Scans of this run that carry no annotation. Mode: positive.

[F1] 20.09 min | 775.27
332.01|28
363.99|300
521.06|26
549.08|365
743.29|999

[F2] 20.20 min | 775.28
335.94|34
364.02|285
517.01|22
520.85|43
535.03|22
549.07|447
703.64|21
743.27|999

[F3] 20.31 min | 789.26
332.02|24
364.02|261
518.06|21
548.46|22
549.10|417
756.67|23
757.31|999

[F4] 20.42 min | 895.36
507.10|21
525.17|41
650.18|60
708.31|81
754.37|999
755.38|394
895.33|709

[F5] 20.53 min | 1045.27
643.22|32
661.26|53
870.12|77
896.15|109
914.16|513
931.99|117
1027.28|999

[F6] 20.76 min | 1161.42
705.36|177
916.39|82
990.50|60
1020.32|109
1034.43|946
1036.29|167
1064.39|999
1117.47|815
1143.43|98
1161.44|560

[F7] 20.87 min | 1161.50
705.24|114
916.34|121
937.15|90
1020.37|90
1034.41|925
1036.36|178
1064.39|999
1117.46|685
1143.42|185
1161.40|625

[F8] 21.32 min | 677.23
517.24|290
587.15|366
603.10|340
604.08|304
613.04|487
631.00|304
649.12|244
659.17|978
660.21|352
677.17|999

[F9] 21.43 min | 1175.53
705.28|74
916.41|37
989.45|53
1004.48|54
1034.39|105
1048.43|643
1050.41|145
1078.39|999
1131.48|652
1175.45|657

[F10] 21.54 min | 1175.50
705.30|107
916.44|67
989.44|81
1034.43|54
1048.42|630
1050.41|130
1078.42|999
1131.45|660
1157.45|91
1175.45|518

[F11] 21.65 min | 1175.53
705.32|86
916.33|65
989.31|87
1034.46|71
1048.41|665
1050.42|167
1078.42|999
1131.46|607
1157.59|96
1175.49|735

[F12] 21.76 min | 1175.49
705.35|108
916.38|87
989.39|75
1034.46|92
1048.45|829
1050.44|186
1078.44|999
1131.47|735
1157.53|120
1175.44|600

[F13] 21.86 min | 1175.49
705.34|106
951.38|56
989.41|62
1034.42|79
1048.49|603
1050.51|125
1078.41|999
1131.45|615
1157.52|80
1175.47|508

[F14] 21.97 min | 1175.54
705.31|76
916.41|51
989.46|54
1034.53|55
1048.46|636
1050.52|114
1078.44|999
1131.45|604
1157.36|89
1175.44|806

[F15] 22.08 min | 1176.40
1035.45|76
1048.37|205
1049.45|560
1051.46|110
1078.39|233
1079.40|999
1131.48|181
1132.50|715
1158.50|84
1176.40|457

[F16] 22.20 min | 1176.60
934.01|112
1035.51|125
1048.33|120
1049.36|587
1051.44|151
1078.25|91
1079.51|867
1131.92|137
1132.58|865
1176.49|999

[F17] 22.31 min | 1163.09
859.31|201
864.22|104
967.38|113
991.05|127
1031.42|134
1035.52|134
1036.25|116
1065.33|475
1083.20|999
1144.82|184

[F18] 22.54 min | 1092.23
638.24|180
720.24|203
886.46|287
931.31|220
975.21|759
992.97|390
1003.99|377
1030.43|299
1048.17|999
1074.17|722

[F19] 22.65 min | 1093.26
737.16|103
740.00|122
932.05|245
950.19|99
976.10|790
994.12|202
1005.14|255
1031.06|175
1049.16|999
1075.16|619

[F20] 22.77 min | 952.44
376.79|353
498.42|376
549.20|392
734.98|388
748.47|507
783.44|448
816.83|524
928.88|999
933.92|411
935.20|405

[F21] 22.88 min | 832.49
424.45|349
560.36|999
628.50|292
696.27|330
708.42|195
735.68|383
762.40|159
763.71|222
764.41|264
779.30|140

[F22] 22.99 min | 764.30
337.97|518
492.32|509
497.20|533
557.37|716
602.09|999
628.51|858
696.44|572
728.15|863
745.81|504
764.43|725

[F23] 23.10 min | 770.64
362.48|379
420.22|236
430.59|191
498.60|364
566.52|436
622.08|597
634.43|999
702.41|817
725.41|324
748.18|180

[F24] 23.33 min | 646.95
608.88|619
609.83|103
610.95|999
624.94|32

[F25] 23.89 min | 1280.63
999.32|42
1000.43|48
1153.48|32
1163.46|32
1177.48|30
1194.57|792
1195.53|999
1247.57|32
1248.62|40
1280.63|28

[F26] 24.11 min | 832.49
424.28|428
492.35|670
497.20|207
560.39|605
628.25|446
670.38|156
696.31|999
722.26|232
771.31|314
832.19|278

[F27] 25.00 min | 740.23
557.95|27
599.13|22
627.19|999
628.21|806
628.97|25
740.16|114

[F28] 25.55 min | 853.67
713.81|7
725.04|6
769.39|15
770.64|16
776.14|6
793.54|252
794.56|138
835.42|42
836.47|62
853.48|999

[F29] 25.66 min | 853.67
769.33|21
770.55|11
785.20|11
793.53|334
794.55|150
835.42|66
836.48|54
853.48|999

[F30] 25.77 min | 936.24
424.66|575
538.31|434
799.90|813
800.53|999
855.88|430
867.41|522
871.16|661
897.53|703
903.36|397
936.32|569

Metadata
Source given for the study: six distinct collections of cyanobacteria
MS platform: LCQ Classic
Preparation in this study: Cyanobacterial extracts fractionated into nine fractions by polarity; LC-MS/MS on an LCQ Classic.
Dataset: Molecular networking as a dereplication strategy-Figure 3
